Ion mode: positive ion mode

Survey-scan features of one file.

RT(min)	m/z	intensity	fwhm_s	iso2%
6.51	84.959	8.6e5	1	-
6.51	232.930	9.6e4	2	-
6.51	298.044	3.6e4	2	-
6.52	524.299	8.2e4	4	-
6.55	383.206	2.9e5	3	2
6.62	464.315	2.5e5	4	5
6.62	506.326	4.7e4	3	-
6.62	358.367	3.4e4	3	-
6.63	508.375	3.5e4	3	-
6.64	548.372	7.7e4	3	4
6.65	468.310	5.1e4	3	-
6.68	510.355	8.4e4	3	3
6.71	327.252	5.6e5	3	1
6.71	283.223	1.9e5	3	-
6.71	305.269	3.8e4	3	-
6.72	371.270	4.0e4	5	4
6.72	464.315	1.4e5	5	-
6.73	452.313	3.1e4	4	-
6.85	428.373	9.7e4	3	-
6.85	452.313	5.0e4	3	-
6.88	482.324	1.3e5	3	3
6.88	341.306	7.8e4	3	-
6.91	524.372	1.2e5	3	4
7.00	425.215	2.5e5	3	-
7.01	214.919	1.0e6	2	-
7.01	84.959	8.0e5	1	-
7.02	725.556	7.2e4	4	-
7.03	482.326	3.4e6	4	3
7.03	464.315	2.8e5	4	3
7.03	260.638	1.5e5	4	-
7.03	520.272	1.1e5	4	-
7.03	477.230	6.6e4	4	-
7.03	482.721	6.4e4	3	-
7.03	501.298	5.7e4	3	-
7.03	504.307	4.5e5	4	-
7.03	341.307	1.9e5	4	-
7.03	482.548	1.7e5	4	-
7.03	482.834	4.3e4	3	-
7.05	546.353	1.5e6	3	3
7.05	562.326	5.9e4	3	10
7.05	546.592	5.8e4	3	-
7.05	522.320	5.0e4	3	-
7.05	524.372	3.1e6	3	3
7.05	281.662	1.7e5	3	-
7.05	524.606	1.5e5	3	-
7.05	524.785	5.2e4	3	-
7.05	487.277	4.4e4	3	-
7.05	524.903	3.3e4	2	-
7.06	608.322	3.6e4	3	6
7.07	104.106	1.0e5	4	-
7.13	508.341	1.7e5	3	3
7.15	550.388	1.4e5	3	4
7.15	344.262	5.3e4	4	7
7.15	572.369	2.9e4	3	-
7.21	303.231	1.2e5	3	-
7.21	341.178	3.4e4	3	-
7.22	735.415	4.0e4	3	10
7.22	466.329	1.6e6	3	6
7.22	488.312	1.4e5	3	9
7.22	466.549	8.3e4	3	-
7.22	252.643	4.2e4	3	-
7.22	504.279	2.9e4	3	-
7.24	508.372	3.3e4	3	-
7.24	456.404	2.9e4	3	6
7.25	510.391	6.0e4	3	4
7.28	279.233	3.4e4	3	-
7.31	492.344	4.9e4	3	-
7.36	344.262	7.6e4	4	6
7.43	492.344	3.0e4	4	-
7.46	329.246	1.2e6	3	1
7.46	367.194	1.5e5	3	3
7.46	373.210	9.5e4	3	2
7.46	311.236	7.4e4	3	3
7.46	385.167	7.2e4	3	32
7.51	214.919	9.6e5	1	-
7.51	84.959	7.7e5	1	-
7.54	370.276	4.6e4	7	-
7.54	237.222	6.5e4	3	-
7.55	735.398	7.0e5	3	11
7.55	742.500	4.4e5	2	7
7.56	719.427	3.8e6	3	11
7.56	714.469	5.1e5	2	7
7.56	473.193	3.7e5	2	3
7.56	719.696	2.3e5	3	3
7.56	307.129	1.1e5	2	-
7.56	719.910	8.1e4	2	-
7.56	719.802	7.9e4	2	-
7.56	720.042	5.7e4	2	-
7.57	741.403	3.9e4	3	-
7.58	305.248	2.9e6	3	1
7.58	760.586	9.8e5	42	6
7.58	703.572	3.8e5	35	26
7.58	717.409	3.1e5	2	-
7.58	287.239	3.1e5	3	-
7.58	786.599	2.6e5	41	-
7.58	361.166	1.4e5	3	34
7.58	343.196	1.3e5	3	2
7.58	269.227	8.9e4	3	-
7.58	305.563	5.3e4	3	-
7.58	288.239	5.0e4	3	-
7.58	221.154	4.8e4	3	-
7.58	746.596	3.2e4	39	-
7.58	734.568	3.1e4	47	-
7.58	760.863	2.7e4	40	-
7.58	235.169	2.7e4	3	-
7.59	758.567	1.4e5	72	-
7.59	788.614	1.3e5	37	6
7.59	349.211	1.0e5	4	2
7.59	270.279	3.5e4	3	-
7.61	368.426	8.9e4	3	3
7.61	282.281	3.8e4	4	-
7.65	331.262	2.8e5	2	-
7.68	766.563	3.5e4	3	-
7.69	782.565	2.3e6	3	-
7.69	263.237	7.5e5	3	1
7.69	725.554	7.2e5	3	24
7.69	808.582	6.9e5	3	-
7.69	810.596	3.4e5	3	9
7.69	780.550	3.3e5	3	-
7.69	804.549	3.3e5	3	-
7.69	245.227	1.8e5	3	-
7.69	830.566	1.3e5	3	-
7.69	778.535	1.3e5	3	-
7.69	782.851	8.5e4	3	-
7.69	828.550	7.5e4	3	-
7.69	768.578	7.4e4	3	18
7.69	752.525	6.9e4	3	-
7.69	850.552	5.0e4	3	12
7.69	281.247	4.9e4	3	-
7.69	754.540	3.3e4	3	-
7.69	794.592	3.0e4	3	72
7.69	836.610	3.0e4	3	13
7.69	325.213	2.8e4	4	-
7.69	337.169	1.7e5	4	34
7.73	313.273	3.9e4	3	-
7.78	510.354	5.3e4	3	-
7.79	282.222	1.4e5	3	-
7.80	552.402	3.4e4	3	-
7.80	867.540	2.7e4	33	11
7.81	512.501	3.0e4	3	7
7.81	331.263	3.6e4	3	-
7.83	536.372	3.0e4	3	-
7.84	196.171	2.2e5	90	-
7.84	198.185	8.2e4	105	-
7.85	307.264	1.3e5	3	2
7.85	363.182	3.6e4	3	32
7.88	141.984	3.7e4	25	-
7.90	139.987	1.1e5	25	-
7.90	90.507	4.5e4	25	-
7.91	488.358	3.5e4	69	-
7.98	494.358	1.3e5	4	-
7.98	516.343	4.1e4	4	-
8.01	279.093	6.0e4	18	-
8.01	125.986	3.4e4	1	-
8.01	675.542	8.9e4	17	-
8.01	333.280	4.4e4	3	-
8.01	184.074	2.9e4	53	-
8.02	520.375	3.2e4	4	-
8.02	406.330	1.1e5	5	-
8.02	338.342	8.9e4	4	3
8.07	702.552	2.8e4	24	-
8.09	395.219	3.6e4	3	39
8.09	395.223	3.5e4	3	40
8.10	701.558	4.5e4	17	-
8.14	581.366	3.9e4	10	6
8.14	782.570	2.7e6	3	10
8.14	804.549	1.0e6	3	22
8.14	808.582	9.3e5	3	-
8.14	725.554	6.7e5	3	27
8.14	780.551	4.7e5	3	-
8.14	810.596	4.4e5	3	-
8.14	830.566	3.0e5	3	23
8.14	756.551	1.8e5	3	-
8.14	778.536	1.5e5	3	-
8.14	723.539	1.5e5	3	-
8.14	782.851	1.1e5	3	1
8.14	697.527	1.1e5	3	7
8.14	768.579	9.3e4	3	15
8.14	752.525	7.1e4	3	-
8.14	828.550	7.1e4	3	-
8.14	766.561	6.6e4	3	-
8.14	850.552	4.4e4	6	12
8.14	265.253	4.3e4	3	-
8.14	754.542	4.0e4	3	-
8.14	834.596	3.9e4	4	-
8.14	798.539	3.5e4	32	-
8.14	814.571	3.2e4	3	23
8.14	794.592	3.2e4	3	86
8.14	783.074	3.2e4	3	-
8.14	804.839	3.1e4	3	-
8.14	836.611	2.9e4	3	10
8.14	742.562	2.9e4	3	-
8.15	493.312	5.1e4	50	4
8.15	537.341	4.6e4	12	5
8.15	449.288	4.5e4	60	-
8.21	310.309	3.7e4	4	-
8.22	762.591	3.3e4	14	-
8.22	284.295	3.8e4	3	-
8.29	336.327	3.4e4	3	-
8.52	732.554	5.0e4	22	-
8.52	561.413	3.2e4	4	6
8.52	605.438	2.8e4	4	-
8.59	413.266	3.6e5	3	2
8.59	391.287	5.5e4	4	-
8.75	338.342	9.7e5	3	2
10.50	369.354	2.7e4	1	-
10.52	124.088	4.5e5	6	-
10.52	125.084	3.3e4	144	-
10.56	102.128	3.3e4	6	-
10.58	144.984	2.1e6	2	49
10.58	103.956	1.4e6	2	43
10.58	147.103	4.5e4	2	-
10.58	413.266	3.9e4	3	-
10.58	106.059	3.4e4	2	-
10.58	493.312	9.4e4	2	-
10.58	537.341	8.4e4	2	4
10.58	449.289	7.4e4	3	3
10.58	581.367	6.6e4	2	-
10.58	405.260	5.8e4	3	-
10.58	625.392	4.2e4	2	7
10.58	165.114	3.7e4	2	-
10.58	261.130	3.2e4	3	-
10.58	158.963	2.7e4	3	-
10.59	226.952	3.4e4	2	-
10.59	305.156	2.9e4	3	-
10.59	725.554	1.3e6	2	13
10.59	850.552	8.9e5	1	8
10.59	876.569	3.4e5	1	-
10.59	798.541	3.0e5	1	-
10.59	878.581	1.8e5	2	6
10.59	848.536	1.5e5	1	-
10.59	782.850	1.5e5	1	-
10.59	826.561	6.2e4	1	-
10.59	822.528	5.8e4	2	-
10.59	230.141	5.3e4	2	-
10.59	783.072	4.7e4	1	-
10.59	349.183	4.6e4	2	-
10.59	808.867	4.5e4	1	-
10.59	740.551	4.1e4	1	-
10.60	782.565	3.7e6	1	30
10.60	808.581	1.6e6	2	-
10.60	810.596	1.2e6	2	15
10.60	780.551	1.0e6	2	-
10.60	806.564	4.1e5	2	-
10.60	754.537	2.4e5	2	-
10.60	768.573	1.9e5	2	-
10.60	832.579	1.9e5	2	-
10.60	756.551	1.3e5	2	-
10.60	834.591	1.2e5	2	-
10.60	766.568	9.0e4	2	-
10.60	723.498	4.9e4	2	-
10.60	804.552	4.8e4	2	-
10.60	214.918	2.9e5	2	-
10.60	794.594	1.3e5	2	-
10.60	796.593	6.9e4	3	-
10.60	844.533	6.3e4	2	-
10.60	344.875	6.0e4	1	-
10.60	761.082	5.4e4	2	-
10.60	239.966	5.1e4	2	-
10.60	779.556	5.0e4	1	-
10.60	703.844	4.8e4	2	-
10.60	742.557	4.4e4	2	-
10.60	474.833	3.9e4	1	-
10.60	232.927	3.9e4	2	-
10.60	793.559	3.7e4	2	-
10.60	751.047	3.5e4	1	-
10.60	198.939	3.5e4	2	-
10.60	362.239	3.4e4	2	-
10.60	791.556	3.1e4	2	-
10.60	764.541	2.8e4	2	-
10.61	760.584	7.9e6	2	8
10.61	786.594	3.6e6	2	-
10.61	758.567	2.5e6	2	-
10.61	788.614	2.0e6	2	6
10.61	703.572	1.9e6	2	14
10.61	732.555	6.3e5	2	-
10.61	399.769	4.0e5	2	-
10.61	746.589	3.3e5	2	13
10.61	760.863	3.1e5	2	-
10.61	734.564	3.0e5	2	-
10.61	744.576	2.8e5	2	-
10.61	371.264	2.5e5	2	-
10.61	478.329	2.5e5	2	6
10.61	772.611	2.0e5	2	72
10.61	412.776	1.6e5	2	-
10.61	752.555	1.5e5	2	-
10.61	398.762	1.3e5	2	-
10.61	718.571	1.2e5	2	39
10.61	814.633	1.2e5	2	12
10.61	504.343	1.2e5	2	-
10.61	813.679	1.1e5	2	-
10.61	786.881	1.0e5	2	-
10.61	413.784	1.0e5	2	-
10.61	770.607	9.4e4	3	-
10.61	750.535	9.1e4	2	-
10.61	745.591	8.6e4	2	-
10.61	724.517	8.4e4	2	-
10.61	184.073	8.3e4	2	-
10.61	763.602	7.8e4	2	-
10.61	506.358	6.8e4	2	-
10.61	758.849	6.3e4	1	-
10.61	836.605	6.0e4	3	-
10.61	776.550	5.9e4	2	101
10.61	603.532	5.8e4	3	-
10.61	411.770	5.5e4	3	-
10.61	702.541	5.5e4	2	-
10.61	321.211	5.3e4	2	-
10.61	391.776	5.1e4	2	-
10.61	731.596	4.8e4	3	-
10.61	464.747	4.7e4	2	-
10.61	700.524	4.6e4	2	-
10.61	319.194	4.6e4	2	-
10.61	385.753	4.4e4	2	-
10.61	392.779	4.2e4	2	-
10.61	577.517	3.9e4	3	-
10.61	502.292	3.1e4	3	-
10.61	605.546	3.1e4	3	-
10.61	395.757	3.1e4	3	-
10.61	424.779	3.0e4	2	-
10.61	788.897	2.7e4	1	-
10.61	230.889	4.6e4	9	-
10.61	627.531	3.1e4	3	-
10.61	730.579	3.0e4	2	-
10.61	405.788	2.9e4	2	-
10.61	343.285	2.8e4	2	-
10.62	139.987	2.8e5	4	36
10.62	271.916	4.2e4	31	-
10.62	407.753	2.7e4	3	-
10.62	247.891	2.7e4	3	-
10.62	137.987	8.4e4	5	-
10.62	98.961	4.5e4	5	-
10.63	96.961	5.8e4	7	-
10.63	943.399	3.4e4	1	-
10.63	165.985	3.3e4	4	-
10.64	172.957	4.9e4	3	-
10.64	131.929	3.3e4	3	-
10.64	241.884	2.9e4	3	-
10.64	225.911	2.9e4	3	-
10.64	174.954	2.8e4	3	-
10.64	124.086	6.6e4	5	-
10.64	142.976	4.9e4	9	-
10.66	128.951	2.3e5	41	-
10.66	89.507	3.9e4	21	-
10.66	81.521	3.1e4	9	-
10.67	169.977	3.2e4	26	-
10.68	158.962	1.0e5	14	-
10.68	112.956	3.0e4	13	-
10.69	125.987	2.8e5	16	-
10.69	219.899	3.4e4	9	-
10.70	130.967	3.5e5	14	-
10.70	97.992	7.6e4	16	-
10.71	208.943	3.5e4	15	-
10.89	154.989	7.8e4	31	-
10.94	113.964	4.7e5	39	-
11.00	214.919	1.1e6	1	-
11.00	84.959	9.6e5	1	-
11.00	232.929	1.0e5	1	-
11.00	298.044	8.8e4	2	-
11.00	316.054	2.9e4	2	-
11.00	88.952	2.8e4	1	-
11.01	141.960	3.5e5	41	-
11.01	182.985	4.8e4	27	-
11.50	214.919	1.1e6	1	-
11.50	84.959	1.0e6	1	-
11.50	344.879	1.9e5	2	-
11.50	238.886	1.1e5	1	-
11.50	232.929	9.9e4	1	-
11.50	316.055	4.2e4	1	-
11.50	241.980	3.9e4	2	-
11.68	236.070	4.2e4	38	-
11.72	236.073	4.0e4	2	-
